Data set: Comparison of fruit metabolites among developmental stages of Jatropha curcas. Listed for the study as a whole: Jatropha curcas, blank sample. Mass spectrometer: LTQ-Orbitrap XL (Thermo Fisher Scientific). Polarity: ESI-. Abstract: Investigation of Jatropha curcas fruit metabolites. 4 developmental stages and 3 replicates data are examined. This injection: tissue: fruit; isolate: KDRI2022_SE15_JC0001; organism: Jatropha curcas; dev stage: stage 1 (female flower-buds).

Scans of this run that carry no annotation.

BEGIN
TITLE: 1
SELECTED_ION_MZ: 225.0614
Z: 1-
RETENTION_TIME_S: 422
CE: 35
peak_mz  intensity
178.986  100
END

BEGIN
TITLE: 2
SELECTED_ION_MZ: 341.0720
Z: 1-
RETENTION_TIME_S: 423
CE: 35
peak_mz  intensity
149.046  100
END

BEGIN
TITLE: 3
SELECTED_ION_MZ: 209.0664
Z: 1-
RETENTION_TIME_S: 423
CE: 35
peak_mz  intensity
85.037  13
87.088  15
99.027  6
111.033  13
128.997  100
141.065  9
158.997  46
162.914  6
173.013  5
END

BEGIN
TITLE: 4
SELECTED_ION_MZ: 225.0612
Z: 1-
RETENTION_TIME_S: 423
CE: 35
peak_mz  intensity
179.040  100
END

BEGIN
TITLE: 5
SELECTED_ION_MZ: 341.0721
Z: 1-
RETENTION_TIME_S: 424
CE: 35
peak_mz  intensity
149.064  100
END

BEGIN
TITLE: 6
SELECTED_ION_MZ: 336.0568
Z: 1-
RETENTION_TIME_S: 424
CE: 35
peak_mz  intensity
144.077  78
173.070  11
317.856  100
END

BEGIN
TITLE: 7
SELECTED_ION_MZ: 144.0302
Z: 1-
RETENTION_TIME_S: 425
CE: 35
peak_mz  intensity
82.012  66
99.993  100
END

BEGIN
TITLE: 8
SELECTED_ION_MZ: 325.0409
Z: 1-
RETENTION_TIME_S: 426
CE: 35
peak_mz  intensity
115.049  6
132.987  100
END

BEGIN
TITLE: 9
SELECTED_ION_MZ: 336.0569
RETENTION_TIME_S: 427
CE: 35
peak_mz  intensity
144.111  43
173.081  5
175.089  4
214.948  5
277.131  100
317.842  48
END

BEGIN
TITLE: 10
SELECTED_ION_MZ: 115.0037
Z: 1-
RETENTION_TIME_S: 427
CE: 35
peak_mz  intensity
71.015  100
END

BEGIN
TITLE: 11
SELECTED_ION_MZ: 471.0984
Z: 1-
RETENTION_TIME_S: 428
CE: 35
peak_mz  intensity
133.133  14
175.023  14
317.076  4
320.696  4
321.355  4
337.090  100
411.228  25
END

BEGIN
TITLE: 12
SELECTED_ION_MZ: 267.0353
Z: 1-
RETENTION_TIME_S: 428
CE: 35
peak_mz  intensity
133.054  100
END

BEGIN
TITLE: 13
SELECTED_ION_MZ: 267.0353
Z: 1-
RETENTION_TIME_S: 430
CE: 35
peak_mz  intensity
133.062  100
221.067  5
END

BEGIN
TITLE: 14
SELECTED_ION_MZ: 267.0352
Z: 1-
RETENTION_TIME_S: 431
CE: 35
peak_mz  intensity
133.121  100
END

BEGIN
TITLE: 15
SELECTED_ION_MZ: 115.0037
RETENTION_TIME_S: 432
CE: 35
peak_mz  intensity
71.010  100
END

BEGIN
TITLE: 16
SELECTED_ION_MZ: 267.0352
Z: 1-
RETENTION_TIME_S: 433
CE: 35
peak_mz  intensity
133.019  100
220.990  6
END

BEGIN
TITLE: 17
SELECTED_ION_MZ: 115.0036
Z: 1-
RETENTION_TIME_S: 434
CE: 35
peak_mz  intensity
71.020  100
END

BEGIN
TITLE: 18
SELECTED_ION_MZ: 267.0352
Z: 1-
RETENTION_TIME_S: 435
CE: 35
peak_mz  intensity
133.074  100
220.957  7
END

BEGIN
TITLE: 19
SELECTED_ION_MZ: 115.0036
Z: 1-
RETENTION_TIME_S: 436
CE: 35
peak_mz  intensity
71.028  100
END

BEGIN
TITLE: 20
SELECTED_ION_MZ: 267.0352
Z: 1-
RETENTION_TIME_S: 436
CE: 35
peak_mz  intensity
133.077  100
221.075  14
246.964  6
END

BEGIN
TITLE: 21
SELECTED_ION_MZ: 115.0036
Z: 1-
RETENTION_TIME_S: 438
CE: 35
peak_mz  intensity
70.984  100
END

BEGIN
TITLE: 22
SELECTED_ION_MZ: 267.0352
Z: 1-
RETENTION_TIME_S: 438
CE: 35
peak_mz  intensity
133.052  100
220.999  11
END

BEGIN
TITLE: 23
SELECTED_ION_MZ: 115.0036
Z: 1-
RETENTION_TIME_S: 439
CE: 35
peak_mz  intensity
70.991  100
END

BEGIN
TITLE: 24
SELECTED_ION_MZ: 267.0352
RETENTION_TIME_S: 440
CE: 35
peak_mz  intensity
132.980  100
179.041  6
221.021  14
222.907  5
END

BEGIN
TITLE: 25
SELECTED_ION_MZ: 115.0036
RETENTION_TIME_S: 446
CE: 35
peak_mz  intensity
70.983  100
END

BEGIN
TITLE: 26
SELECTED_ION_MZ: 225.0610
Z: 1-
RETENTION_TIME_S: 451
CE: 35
peak_mz  intensity
179.033  100
END

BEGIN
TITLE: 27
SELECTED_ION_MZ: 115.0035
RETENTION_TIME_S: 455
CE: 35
peak_mz  intensity
71.004  100
END

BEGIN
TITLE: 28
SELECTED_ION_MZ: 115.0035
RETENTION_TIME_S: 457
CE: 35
peak_mz  intensity
71.017  100
END

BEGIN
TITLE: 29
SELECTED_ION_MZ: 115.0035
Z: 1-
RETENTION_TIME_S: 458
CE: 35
peak_mz  intensity
70.968  100
END

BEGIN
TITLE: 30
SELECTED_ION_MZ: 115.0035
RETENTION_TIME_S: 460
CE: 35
peak_mz  intensity
71.031  100
END

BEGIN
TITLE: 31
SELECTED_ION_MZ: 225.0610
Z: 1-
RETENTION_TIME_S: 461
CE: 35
peak_mz  intensity
179.010  100
END

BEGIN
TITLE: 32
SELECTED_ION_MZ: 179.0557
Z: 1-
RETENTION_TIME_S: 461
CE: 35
peak_mz  intensity
87.044  10
89.082  25
113.081  6
117.020  6
118.925  15
130.932  9
141.033  5
143.128  35
149.092  5
159.101  5
161.027  100
END

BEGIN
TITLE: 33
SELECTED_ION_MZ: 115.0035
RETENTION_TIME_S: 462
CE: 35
peak_mz  intensity
71.010  100
END

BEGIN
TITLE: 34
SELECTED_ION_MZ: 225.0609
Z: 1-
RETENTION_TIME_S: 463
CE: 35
peak_mz  intensity
179.008  100
END

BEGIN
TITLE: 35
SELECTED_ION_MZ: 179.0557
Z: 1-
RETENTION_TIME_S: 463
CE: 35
peak_mz  intensity
87.027  6
89.072  28
113.102  12
116.954  5
119.015  15
130.925  9
141.123  4
143.093  36
158.979  10
161.085  100
END

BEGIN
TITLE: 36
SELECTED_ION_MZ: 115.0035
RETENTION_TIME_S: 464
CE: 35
peak_mz  intensity
70.980  100
END

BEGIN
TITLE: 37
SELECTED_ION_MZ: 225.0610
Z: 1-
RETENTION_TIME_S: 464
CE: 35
peak_mz  intensity
178.975  100
END

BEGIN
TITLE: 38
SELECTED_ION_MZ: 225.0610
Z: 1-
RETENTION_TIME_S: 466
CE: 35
peak_mz  intensity
179.029  100
END

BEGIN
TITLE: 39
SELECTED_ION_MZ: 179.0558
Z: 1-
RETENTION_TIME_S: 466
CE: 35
peak_mz  intensity
87.105  13
89.046  31
101.124  8
113.114  6
117.105  7
118.960  13
131.127  5
143.011  32
158.988  11
161.068  100
END

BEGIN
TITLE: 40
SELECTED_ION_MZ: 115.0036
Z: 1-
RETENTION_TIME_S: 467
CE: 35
peak_mz  intensity
71.034  100
END

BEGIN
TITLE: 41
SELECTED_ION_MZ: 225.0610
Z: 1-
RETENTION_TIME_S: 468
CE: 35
peak_mz  intensity
179.127  100
END

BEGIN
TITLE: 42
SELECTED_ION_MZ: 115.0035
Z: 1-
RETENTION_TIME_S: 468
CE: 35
peak_mz  intensity
71.016  100
END

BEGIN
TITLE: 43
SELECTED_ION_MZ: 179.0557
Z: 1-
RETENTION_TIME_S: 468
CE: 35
peak_mz  intensity
89.112  27
113.083  6
117.018  4
119.043  9
131.021  9
143.046  37
158.957  9
161.062  100
END

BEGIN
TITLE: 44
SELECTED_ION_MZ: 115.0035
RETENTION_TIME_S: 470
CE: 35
peak_mz  intensity
71.005  100
END

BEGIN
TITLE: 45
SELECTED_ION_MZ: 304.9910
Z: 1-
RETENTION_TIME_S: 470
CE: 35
peak_mz  intensity
114.979  8
133.017  100
207.035  16
END

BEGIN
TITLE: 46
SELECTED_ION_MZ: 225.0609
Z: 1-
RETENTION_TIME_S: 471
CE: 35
peak_mz  intensity
179.088  100
END

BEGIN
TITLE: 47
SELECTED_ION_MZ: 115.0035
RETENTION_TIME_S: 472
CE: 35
peak_mz  intensity
70.978  100
END

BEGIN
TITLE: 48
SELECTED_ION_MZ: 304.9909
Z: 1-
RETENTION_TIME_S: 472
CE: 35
peak_mz  intensity
115.078  7
133.005  100
207.115  12
END

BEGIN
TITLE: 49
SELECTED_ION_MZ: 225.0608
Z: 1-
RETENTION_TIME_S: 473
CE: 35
peak_mz  intensity
179.014  100
END

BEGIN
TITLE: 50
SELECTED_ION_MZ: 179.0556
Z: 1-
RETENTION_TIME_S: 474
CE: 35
peak_mz  intensity
87.070  7
101.063  4
113.141  8
117.144  6
119.002  15
124.945  4
131.155  6
143.025  32
149.040  4
159.076  7
161.005  100
END

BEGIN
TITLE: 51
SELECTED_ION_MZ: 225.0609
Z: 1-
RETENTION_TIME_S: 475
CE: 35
peak_mz  intensity
179.056  100
END

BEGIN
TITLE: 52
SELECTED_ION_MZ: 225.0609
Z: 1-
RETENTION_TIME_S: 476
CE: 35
peak_mz  intensity
178.993  100
END

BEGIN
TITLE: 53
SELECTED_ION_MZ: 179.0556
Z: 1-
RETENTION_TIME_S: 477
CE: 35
peak_mz  intensity
86.988  11
89.056  28
101.117  6
112.996  6
117.029  6
118.977  11
130.887  7
141.049  5
143.064  27
149.086  5
158.994  6
161.159  100
END

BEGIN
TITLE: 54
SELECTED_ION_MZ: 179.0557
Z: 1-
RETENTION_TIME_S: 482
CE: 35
peak_mz  intensity
87.009  6
89.105  18
113.091  7
117.128  4
119.060  11
131.041  5
143.088  29
159.117  7
161.117  100
END

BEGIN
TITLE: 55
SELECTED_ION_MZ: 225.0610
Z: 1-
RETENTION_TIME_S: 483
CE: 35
peak_mz  intensity
178.974  100
END

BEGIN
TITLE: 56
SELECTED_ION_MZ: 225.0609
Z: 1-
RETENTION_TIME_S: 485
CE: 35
peak_mz  intensity
178.984  100
END

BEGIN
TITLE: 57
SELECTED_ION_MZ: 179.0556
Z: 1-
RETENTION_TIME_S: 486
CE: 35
peak_mz  intensity
87.056  8
89.034  30
113.107  7
117.052  8
118.921  16
125.078  6
131.015  7
143.042  30
158.969  14
160.983  100
END

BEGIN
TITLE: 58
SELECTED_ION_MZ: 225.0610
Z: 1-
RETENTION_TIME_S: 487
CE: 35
peak_mz  intensity
179.011  100
END

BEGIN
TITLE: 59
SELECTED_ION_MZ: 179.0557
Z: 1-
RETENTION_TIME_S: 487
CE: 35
peak_mz  intensity
87.060  11
89.040  23
113.091  6
117.004  6
118.965  15
124.975  9
131.015  4
143.050  22
159.003  11
161.035  100
END

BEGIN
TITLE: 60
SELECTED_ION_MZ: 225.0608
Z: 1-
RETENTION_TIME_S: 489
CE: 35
peak_mz  intensity
179.092  100
END
